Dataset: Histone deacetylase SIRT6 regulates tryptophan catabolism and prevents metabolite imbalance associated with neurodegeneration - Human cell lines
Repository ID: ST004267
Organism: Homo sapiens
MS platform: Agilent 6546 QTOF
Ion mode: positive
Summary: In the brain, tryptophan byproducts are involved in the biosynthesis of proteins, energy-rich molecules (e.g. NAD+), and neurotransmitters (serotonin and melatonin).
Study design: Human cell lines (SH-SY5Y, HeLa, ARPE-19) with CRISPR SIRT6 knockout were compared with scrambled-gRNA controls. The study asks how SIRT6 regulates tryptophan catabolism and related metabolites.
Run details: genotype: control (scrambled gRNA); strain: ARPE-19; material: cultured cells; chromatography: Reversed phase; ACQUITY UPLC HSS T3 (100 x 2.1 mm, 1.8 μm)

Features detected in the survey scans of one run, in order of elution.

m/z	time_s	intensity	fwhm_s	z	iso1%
873.853	416	3.3e4	5	-	-
995.903	416	3.1e4	5	-	-
714.215	416	3.1e4	8	-	-
999.099	416	3.0e4	13	-	-
779.081	416	3.0e4	5	-	-
711.361	416	3.0e4	11	-	-
995.501	416	2.7e4	5	1	92
714.362	416	2.4e4	9	-	-
999.298	416	2.4e4	8	-	-
786.641	416	2.3e4	5	-	-
833.418	416	2.1e4	6	-	-
916.580	416	2.1e4	10	3	257
672.251	417	1.2e5	8	-	-
728.212	417	8.7e4	6	-	-
672.028	417	8.2e4	8	3	142
755.654	417	8.1e4	10	-	-
672.584	417	6.8e4	8	-	-
624.326	417	6.2e4	5	-	-
671.917	417	5.6e4	6	-	-
200.035	417	5.1e4	5	-	-
873.653	417	4.4e4	5	-	-
996.703	417	4.3e4	10	-	-
997.305	417	4.1e4	6	-	-
833.085	417	3.4e4	9	-	-
671.805	417	2.6e4	5	-	-
907.473	417	2.6e4	5	-	-
907.615	417	2.4e4	6	-	-
907.328	417	1.9e4	8	-	-
756.657	418	1.5e5	8	-	-
672.140	418	1.2e5	8	3	77
717.506	418	4.8e4	5	-	-
836.922	418	4.7e4	6	3	80
909.473	418	4.5e4	9	-	-
717.649	418	3.7e4	6	-	-
836.754	418	3.5e4	5	3	140
909.188	418	3.1e4	8	1	76
909.045	418	2.2e4	5	-	-
286.176	418	2.2e4	6	-	-
757.908	419	1.5e5	6	1	16
757.657	419	1.4e5	8	2	83
758.033	419	1.4e5	6	1	19
757.530	419	8.9e4	8	1	50
868.746	419	8.4e4	9	-	-
868.603	419	7.2e4	10	-	-
758.408	419	6.7e4	6	-	-
830.596	419	5.6e4	16	-	-
830.314	419	5.2e4	6	-	-
830.456	419	5.2e4	5	-	-
872.320	419	5.0e4	10	-	-
909.617	419	4.9e4	8	-	-
909.760	419	4.8e4	6	-	-
909.331	419	4.6e4	8	-	-
968.364	419	4.5e4	6	3	112
848.170	419	4.0e4	8	2	78
909.903	419	3.5e4	9	-	-
910.047	419	3.3e4	6	-	-
968.196	419	3.2e4	5	3	142
716.225	419	2.9e4	8	-	-
835.762	419	2.9e4	9	-	-
835.089	419	2.4e4	5	2	149
834.921	419	2.4e4	5	3	115
883.764	419	2.4e4	5	-	-
716.079	419	2.4e4	6	-	-
883.600	419	2.2e4	9	-	-
754.264	419	2.1e4	5	-	-
760.155	419	1.9e4	5	-	-
868.888	421	1.2e5	10	-	-
421.226	421	1.0e5	5	-	-
421.476	421	8.5e4	4	-	-
868.180	421	7.2e4	9	-	-
759.411	421	5.3e4	5	2	50
872.178	421	4.7e4	10	-	-
848.296	421	4.7e4	8	-	-
876.323	421	4.7e4	11	-	-
848.423	421	4.5e4	9	-	-
872.034	421	4.4e4	11	-	-
872.463	421	4.3e4	10	-	-
759.286	421	4.3e4	9	2	85
759.660	421	4.2e4	6	-	-
969.336	421	3.8e4	8	-	-
830.170	421	3.8e4	5	-	-
876.608	421	3.6e4	14	-	-
871.891	421	3.4e4	13	-	-
871.748	421	3.2e4	14	-	-
969.480	421	3.1e4	8	-	-
969.622	421	2.9e4	5	-	-
716.369	421	2.8e4	8	-	-
754.152	421	2.8e4	5	-	-
288.191	421	2.7e4	6	-	-
830.885	421	2.7e4	5	-	-
716.513	421	2.7e4	5	-	-
847.920	421	2.4e4	8	-	-
754.376	421	2.0e4	11	-	-
344.227	422	1.5e5	5	-	-
759.167	422	1.1e5	6	-	-
913.043	422	1.1e5	9	-	-
845.172	422	9.5e4	8	-	-
845.029	422	9.1e4	6	-	-
758.969	422	8.6e4	6	-	-
912.899	422	7.8e4	10	-	-
